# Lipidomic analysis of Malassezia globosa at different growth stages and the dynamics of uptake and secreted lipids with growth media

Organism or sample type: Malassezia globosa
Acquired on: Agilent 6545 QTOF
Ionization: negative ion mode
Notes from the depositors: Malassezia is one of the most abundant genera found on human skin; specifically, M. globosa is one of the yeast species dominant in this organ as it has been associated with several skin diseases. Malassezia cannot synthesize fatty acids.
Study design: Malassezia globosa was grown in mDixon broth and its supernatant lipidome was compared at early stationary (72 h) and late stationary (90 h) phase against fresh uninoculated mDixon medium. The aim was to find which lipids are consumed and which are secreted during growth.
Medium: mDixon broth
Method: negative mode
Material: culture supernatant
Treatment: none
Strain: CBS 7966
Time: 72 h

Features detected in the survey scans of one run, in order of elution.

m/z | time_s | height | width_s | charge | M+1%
275.057 | 1429 | 2.2e3 | 11 | - | -
265.052 | 1429 | 2.1e3 | 6 | - | -
144.052 | 1429 | 2.0e3 | 6 | - | -
305.048 | 1429 | 2.0e3 | 6 | - | -
319.101 | 1429 | 1.7e3 | 4 | - | -
277.054 | 1429 | 1.3e3 | 6 | - | -
1754.408 | 1429 | 1.2e3 | 8 | - | -
289.110 | 1429 | 1.1e3 | 5 | - | -
1679.389 | 1429 | 1.1e3 | 7 | - | -
117.000 | 1429 | 1.0e3 | 7 | - | -
369.303 | 1429 | 1.0e3 | 6 | - | -
303.055 | 1429 | 9.7e2 | 5 | - | -
1530.352 | 1429 | 9.4e2 | 10 | - | -
428.271 | 1429 | 2.5e3 | 8 | - | -
289.058 | 1429 | 2.4e3 | 3 | - | -
304.052 | 1429 | 2.1e3 | 5 | - | -
217.054 | 1429 | 1.8e3 | 5 | - | -
502.364 | 1429 | 1.6e3 | 10 | 1 | 36
166.042 | 1429 | 1.6e3 | 3 | - | -
399.295 | 1429 | 1.4e3 | 6 | - | -
202.019 | 1429 | 1.2e3 | 6 | - | -
475.316 | 1429 | 1.1e3 | 5 | - | -
202.002 | 1429 | 1.1e3 | 12 | - | -
165.001 | 1430 | 1.6e3 | 6 | - | -
713.623 | 1430 | 1.6e3 | 6 | 1 | 64
177.001 | 1430 | 1.1e3 | 8 | - | -
248.962 | 1430 | 1.0e3 | 3 | - | -
556.357 | 1430 | 1.0e3 | 5 | - | -
201.056 | 1430 | 1.5e3 | 9 | - | -
104.000 | 1430 | 1.1e3 | 5 | - | -
241.057 | 1430 | 1.1e3 | 7 | - | -
383.318 | 1430 | 1.1e3 | 10 | - | -
419.322 | 1430 | 1.0e3 | 6 | - | -
659.401 | 1430 | 2.3e3 | 11 | - | -
1750.412 | 1430 | 1.5e3 | 8 | - | -
567.381 | 1430 | 1.4e3 | 8 | - | -
272.985 | 1430 | 1.2e3 | 6 | - | -
247.061 | 1430 | 1.1e3 | 9 | - | -
218.032 | 1430 | 9.5e2 | 6 | - | -
313.218 | 1431 | 1.5e3 | 7 | - | -
